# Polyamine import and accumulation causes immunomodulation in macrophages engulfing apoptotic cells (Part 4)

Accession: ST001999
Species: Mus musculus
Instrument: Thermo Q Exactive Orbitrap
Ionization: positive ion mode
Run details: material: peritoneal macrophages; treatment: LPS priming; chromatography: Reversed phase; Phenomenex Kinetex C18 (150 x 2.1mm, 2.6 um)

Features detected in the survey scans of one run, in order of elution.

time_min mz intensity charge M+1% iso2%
1.95 360.273 4.6e4 - - -
1.95 746.568 4.4e4 - - -
1.95 133.101 4.0e4 - - -
1.95 156.138 3.9e4 - - -
1.96 703.573 9.0e5 - - -
1.96 227.164 7.4e5 1 15 -
1.96 83.064 6.6e5 - - -
1.96 125.096 2.8e5 - - -
1.96 144.138 1.9e5 - - -
1.96 784.583 1.6e5 1 53 -
1.96 782.567 1.6e5 1 53 -
1.96 423.288 1.3e5 - - -
1.96 204.138 1.2e5 - - -
1.96 811.666 1.0e5 1 61 -
1.96 706.536 1.0e5 1 46 -
1.96 179.143 8.7e4 - - -
1.96 442.337 8.3e4 - - -
1.96 119.086 7.2e4 - - -
1.96 271.237 7.2e4 - - -
1.96 768.587 6.5e4 - - -
1.96 814.629 5.7e4 - - -
1.96 352.792 5.6e4 - - -
1.96 374.326 5.4e4 - - -
1.96 401.340 5.4e4 - - -
1.96 286.237 4.3e4 - - -
1.96 78.174 3.5e4 - - -
1.96 295.226 3.6e5 1 21 -
1.96 225.184 8.2e4 - - -
1.96 362.253 5.5e4 - - -
1.96 129.070 5.2e4 - - -
1.96 364.232 4.0e4 - - -
1.97 331.247 1.3e6 1 19 -
1.97 376.305 4.6e5 1 23 -
1.97 313.236 2.3e5 1 15 -
1.97 353.229 2.0e5 - - -
1.97 83.071 1.5e5 - - -
1.97 350.216 1.2e5 - - -
1.97 322.185 1.2e5 - - -
1.97 277.127 5.3e4 - - -
1.97 752.556 3.1e4 - - -
1.98 348.273 1.7e5 - - -
1.98 352.290 9.8e4 - - -
1.98 165.091 4.1e4 - - -
1.98 185.117 4.0e4 - - -
1.98 200.074 3.7e4 - - -
1.98 344.279 3.1e4 - - -
1.98 795.606 2.7e4 - - -
1.98 342.263 2.5e4 - - -
1.98 163.039 4.3e5 - - -
1.98 311.184 6.9e4 - - -
1.98 807.571 2.8e4 - - -
1.99 225.196 2.2e5 1 12 -
1.99 270.253 1.1e5 - - -
1.99 246.152 8.6e4 - - -
1.99 195.065 7.8e4 - - -
1.99 203.052 4.9e4 - - -
1.99 408.258 3.1e4 - - -
1.99 422.273 2.6e4 - - -
1.99 149.023 6.9e4 - - -
1.99 223.096 6.2e4 - - -
1.99 284.185 5.1e4 - - -
1.99 244.226 4.2e4 - - -
1.99 407.344 3.8e4 - - -
1.99 190.126 3.4e4 - - -
1.99 344.243 3.2e4 - - -
1.99 394.243 2.7e4 - - -
1.99 792.587 2.3e4 - - -
2.00 304.299 2.1e5 1 28 -
2.00 229.179 9.6e4 - - -
2.00 239.127 7.8e4 - - -
2.00 163.075 7.7e4 - - -
2.00 272.221 5.9e4 - - -
2.00 615.453 4.0e4 - - -
2.00 210.185 3.0e4 - - -
2.00 269.210 2.9e4 - - -
2.00 357.310 2.5e4 - - -
2.00 357.137 2.4e4 - - -
2.00 185.153 2.2e4 - - -
2.00 273.253 1.3e6 1 15 -
2.00 250.177 2.4e5 1 13 -
2.00 211.169 1.3e5 - - -
2.00 193.158 9.6e4 - - -
2.00 301.284 7.4e4 - - -
2.00 326.377 6.6e4 - - -
2.00 426.320 6.2e4 - - -
2.00 373.273 5.9e4 - - -
2.00 175.148 5.6e4 - - -
2.01 218.153 8.1e4 - - -
2.02 223.063 4.9e5 - - -
2.02 140.082 3.4e5 - - -
2.02 240.195 2.2e5 1 13 -
2.02 285.253 8.3e4 - - -
2.02 225.060 4.7e4 - - -
2.02 191.164 3.8e4 - - -
2.02 432.237 3.2e5 1 21 -
2.02 404.206 8.3e4 1 33 -
2.02 387.179 6.6e4 - - -
2.02 224.062 5.9e4 - - -
2.02 264.089 3.6e4 - - -
2.02 109.065 3.1e4 - - -
2.02 293.108 2.5e4 - - -
2.03 279.093 3.3e5 1 18 -
2.03 277.179 2.6e4 - - -
2.04 100.064 4.5e5 - - -
2.04 100.040 2.7e5 - - -
2.04 450.320 4.1e4 - - -
2.04 85.040 2.3e5 - - -
2.04 192.138 3.1e4 - - -
2.05 666.550 2.8e4 - - -
2.05 535.334 2.5e4 2 74 -
2.05 557.347 2.4e4 2 63 -
2.06 311.184 6.2e4 - - -
2.06 513.321 4.0e4 2 53 -
2.06 491.308 2.7e4 2 76 -
2.06 242.211 2.4e4 - - -
2.06 209.153 1.1e5 1 12 -
2.06 158.154 9.5e4 - - -
2.06 343.295 3.3e4 - - -
2.06 254.211 2.8e4 - - -
2.06 469.295 2.4e4 2 61 -
2.07 387.192 2.0e5 1 20 -
2.07 432.250 1.5e5 1 24 -
2.07 404.219 1.1e5 1 21 -
2.08 113.071 1.3e6 - - -
2.08 124.087 8.8e5 - - -
2.08 117.066 4.6e5 - - -
2.08 295.190 3.4e4 - - -
2.09 249.205 3.6e4 - - -
2.12 71.061 1.2e6 - - -
2.12 101.043 3.8e4 - - -
2.12 99.056 6.2e5 - - -
2.12 256.226 3.4e4 - - -
2.13 72.069 1.1e6 - - -
2.13 278.247 7.9e4 - - -
2.13 549.414 3.3e4 2 52 -
2.14 100.040 1.1e6 - - -
2.14 101.071 1.1e6 - - -
2.14 68.050 3.8e5 - - -
2.14 149.059 3.4e4 - - -
2.14 332.148 3.0e4 - - -
2.14 360.179 2.9e4 - - -
2.14 337.103 2.5e4 - - -
2.15 71.061 1.3e6 - - -
2.15 140.074 3.8e4 - - -
2.15 124.082 3.5e4 - - -
2.15 199.987 2.4e4 - - -
2.15 140.076 9.4e4 - - -
2.15 288.252 4.5e4 - - -
2.15 223.063 3.5e4 - - -
2.16 74.061 5.4e5 1 3 -
2.16 131.081 3.8e5 - - -
2.16 118.050 3.2e5 - - -
2.16 115.050 2.9e5 - - -
2.16 238.129 1.6e5 - - -
2.16 86.061 1.5e5 - - -
2.16 141.079 1.3e5 - - -
2.16 140.086 8.9e4 - - -
2.16 82.053 9.4e4 - - -
2.16 294.242 2.3e4 - - -
2.18 631.390 3.8e4 2 57 -
2.19 72.045 8.5e5 - - -
2.19 68.050 6.7e5 - - -
2.19 75.056 5.9e5 - - -
2.19 565.352 7.2e4 2 54 -
2.19 587.365 6.9e4 2 39 -
2.19 113.075 5.0e4 - - -
2.19 130.061 4.2e4 - - -
2.19 609.377 3.8e4 2 88 -
2.19 140.089 3.5e4 - - -
2.19 132.085 3.4e4 - - -
2.19 527.401 3.1e4 - - -
2.19 195.101 2.6e4 - - -
2.19 140.071 2.6e4 - - -
2.19 140.087 1.0e5 1 15 -
2.19 85.038 2.8e4 - - -
2.20 647.443 3.9e4 - - -
2.20 521.325 3.8e4 - - -
2.20 543.339 3.0e4 - - -
2.20 354.284 2.3e4 - - -
2.20 106.052 2.3e4 - - -
2.21 625.429 2.5e4 - - -
2.21 81.043 5.6e4 - - -
2.22 72.045 6.6e5 - - -
2.22 280.263 4.5e5 1 16 -
2.22 84.045 2.1e5 - - -
2.22 581.405 7.7e4 2 60 -
2.22 343.331 4.9e4 - - -
2.22 603.417 4.3e4 2 100 -
2.22 180.100 4.0e4 - - -
2.22 180.089 3.7e4 - - -
2.22 107.071 3.0e4 - - -
2.22 160.079 2.7e4 - - -
2.22 537.378 1.4e5 2 61 -
2.22 559.391 1.0e5 2 72 -
2.22 174.090 6.4e4 - - -
2.23 267.171 3.6e4 - - -
2.24 493.352 1.9e5 2 56 -
2.24 515.365 1.4e5 2 55 -
2.24 219.195 5.6e4 - - -
2.24 236.221 4.5e4 - - -
2.24 121.076 3.8e4 - - -
2.24 277.236 2.6e4 - - -
2.24 137.058 2.6e4 - - -
2.24 267.112 2.6e4 - - -
2.24 184.108 2.4e4 - - -
2.24 152.045 2.4e4 - - -
2.24 74.097 1.4e6 - - -
2.24 471.339 1.6e5 2 38 -
2.24 343.153 1.2e5 - - -
2.24 360.179 1.0e5 1 23 -
2.24 128.071 6.1e4 - - -
2.24 86.037 3.9e4 - - -
2.24 294.263 3.6e4 - - -
2.25 163.075 1.3e5 - - -
2.25 388.210 1.0e5 1 24 -
2.25 140.076 9.2e4 - - -
2.26 296.257 1.6e5 1 21 -
2.26 449.326 1.4e5 2 40 -
2.26 365.135 6.0e4 - - -
2.26 341.315 5.7e4 - - -
2.26 200.200 4.4e4 - - -
2.26 836.590 4.3e4 - - -
2.26 118.065 3.9e4 - - -
2.26 427.313 3.6e4 - - -
2.26 880.616 3.1e4 - - -
2.26 792.565 5.4e4 - - -
2.27 399.250 1.8e5 1 18 -
2.27 748.540 4.3e4 - - -
2.27 98.072 1.2e6 1 4 -
2.27 74.061 6.5e5 - - -
2.27 74.048 2.9e5 - - -
2.27 102.055 1.6e5 - - -
2.27 704.513 6.2e4 - - -
2.27 195.087 5.2e4 - - -
2.27 444.307 4.5e4 - - -
2.27 197.066 2.5e4 - - -
2.28 163.097 1.4e6 - - -
2.28 122.071 1.3e6 1 7 -
2.28 72.045 8.7e5 1 4 -
2.28 124.051 8.6e5 1 4 -
2.28 97.076 7.1e5 1 7 7
2.28 110.072 5.0e5 - - -
2.28 136.087 3.9e5 - - -
2.28 161.082 3.2e5 1 9 -
2.28 139.074 2.9e5 - - -
2.28 154.097 2.6e5 - - -
2.28 112.087 2.6e5 1 5 -
2.28 87.056 2.3e5 - - -
2.28 101.035 2.2e5 - - -
2.28 142.061 2.1e5 - - -
2.28 108.056 2.0e5 - - -
2.28 107.061 1.8e5 - - -
2.28 87.092 1.8e5 - - -
2.28 114.066 1.7e5 - - -
2.28 100.051 1.6e5 - - -
2.28 129.066 1.6e5 - - -
2.28 73.040 1.5e5 - - -
2.28 127.087 1.4e5 - - -
2.28 115.087 1.3e5 - - -
2.28 133.061 1.3e5 - - -
2.28 134.071 1.3e5 - - -
2.28 73.053 1.3e5 - - -
2.28 128.118 1.2e5 - - -
2.28 177.077 1.1e5 - - -
2.28 151.098 1.1e5 - - -
2.28 132.065 1.1e5 - - -
2.28 117.030 1.0e5 - - -
2.28 175.098 9.6e4 - - -
2.28 198.087 9.6e4 - - -
2.28 102.075 9.4e4 - - -
2.28 123.067 9.1e4 - - -
2.28 156.040 9.1e4 - - -
2.28 145.061 8.6e4 - - -
2.28 136.050 8.5e4 - - -
2.28 172.071 8.1e4 - - -
2.28 131.045 7.9e4 - - -
2.28 158.092 7.7e4 - - -
2.28 660.488 7.5e4 - - -
2.28 84.032 6.8e4 - - -
2.28 164.082 6.8e4 - - -
2.28 134.045 6.7e4 - - -
2.28 168.076 6.5e4 - - -
2.28 147.066 6.4e4 - - -
2.28 181.108 6.2e4 - - -
2.28 193.108 6.1e4 - - -
2.28 109.040 6.1e4 - - -
2.28 113.067 6.0e4 - - -
2.28 116.082 5.8e4 - - -
2.28 150.090 5.7e4 - - -
2.28 102.066 5.4e4 - - -
2.28 126.079 5.4e4 - - -
2.28 180.076 5.3e4 - - -
2.28 149.094 5.3e4 - - -
2.28 178.085 5.1e4 - - -
2.28 128.082 5.0e4 - - -
2.28 157.060 4.9e4 - - -
2.28 151.074 4.7e4 - - -
2.28 93.045 4.3e4 - - -
2.28 211.082 4.3e4 - - -
2.28 181.072 4.3e4 - - -
2.28 119.061 4.2e4 - - -
2.28 193.071 4.1e4 - - -
2.28 170.056 4.0e4 - - -
2.28 182.092 4.0e4 - - -
2.28 225.098 3.8e4 - - -
2.28 132.056 3.8e4 - - -
2.28 139.061 3.8e4 - - -
2.28 126.030 3.8e4 - - -
2.28 114.103 3.7e4 - - -
2.28 158.056 3.6e4 - - -
2.28 205.108 3.5e4 - - -
2.28 198.106 3.3e4 - - -
2.28 204.088 3.3e4 - - -
2.28 155.092 3.3e4 - - -
2.28 106.050 3.2e4 - - -
2.28 188.093 3.2e4 - - -
2.28 101.108 3.1e4 - - -
2.28 181.084 3.0e4 - - -
2.28 130.050 3.0e4 - - -
2.28 190.108 3.0e4 - - -
2.28 144.077 2.9e4 - - -
2.28 151.061 2.9e4 - - -
2.28 207.087 2.8e4 - - -
2.28 155.069 2.7e4 - - -
2.28 116.054 2.6e4 - - -
2.28 115.075 2.6e4 - - -
2.28 109.064 2.5e4 - - -
2.28 174.077 2.5e4 - - -
2.28 184.071 2.5e4 - - -
2.28 170.092 2.2e4 - - -
2.28 143.045 2.2e4 - - -
2.28 111.092 2.1e5 - - -
2.28 200.093 1.1e5 - - -
2.28 218.103 1.0e5 - - -
2.28 153.113 8.5e4 - - -
2.28 616.461 7.9e4 1 28 -
2.28 191.092 7.0e4 - - -
2.28 165.113 6.4e4 - - -
2.28 113.107 5.6e4 - - -
2.28 226.216 5.0e4 - - -
2.28 155.129 4.9e4 - - -
2.28 159.066 4.2e4 - - -
2.28 306.263 4.0e4 - - -
2.28 206.103 3.9e4 - - -
2.28 167.129 3.7e4 - - -
2.28 173.082 3.6e4 - - -
2.28 372.346 3.4e4 - - -
2.28 194.140 2.8e4 - - -
2.28 128.045 2.8e4 - - -
2.28 157.097 2.6e4 - - -
2.28 152.118 2.6e4 - - -
2.29 90.055 3.8e5 - - -
2.29 160.074 1.2e5 - - -
2.29 81.048 4.9e4 - - -
2.29 116.046 2.4e4 - - -
2.29 207.124 2.4e4 - - -
2.30 572.435 7.7e4 - - -
2.30 528.409 7.3e4 1 31 -
2.30 82.066 3.7e4 - - -
2.30 66.035 3.0e4 - - -
2.30 172.097 2.9e4 - - -
2.30 484.383 6.1e4 - - -
2.30 440.357 4.1e4 - - -
2.30 568.386 2.3e4 - - -
2.31 524.359 6.3e4 2 41 -
2.31 396.331 3.7e4 - - -
2.31 546.373 3.6e4 - - -
2.31 162.066 2.6e4 - - -
2.32 144.982 5.4e5 - - -
2.32 352.305 6.1e4 - - -
2.32 153.085 2.3e4 - - -
2.33 82.053 1.7e5 - - -
2.33 203.143 1.2e5 1 15 -
2.33 140.077 9.2e4 - - -
2.33 502.346 5.9e4 2 59 -
2.33 480.334 5.0e4 - - -
2.33 165.089 3.8e4 - - -
2.33 114.079 2.3e4 - - -
2.33 95.061 8.5e5 1 6 -
2.33 68.050 6.8e5 1 5 -
2.33 84.058 5.2e5 - - -
2.33 308.279 1.1e5 1 14 -
2.33 70.066 8.0e4 - - -
2.33 82.042 7.8e4 - - -
2.33 88.040 7.5e4 - - -
2.33 160.097 7.2e4 - - -
2.33 125.084 6.1e4 - - -
2.33 146.081 5.8e4 - - -
2.33 101.048 5.4e4 - - -
2.33 291.252 5.3e4 - - -
2.33 336.310 5.3e4 - - -
2.33 480.835 4.9e4 - - -
2.33 174.112 4.9e4 - - -
2.33 86.037 4.9e4 - - -
2.33 89.071 3.9e4 - - -
2.33 898.606 3.7e4 - - -
2.33 104.035 3.5e4 - - -
2.33 114.043 2.8e4 - - -
2.33 104.071 2.6e4 - - -
2.33 101.108 2.5e4 - - -
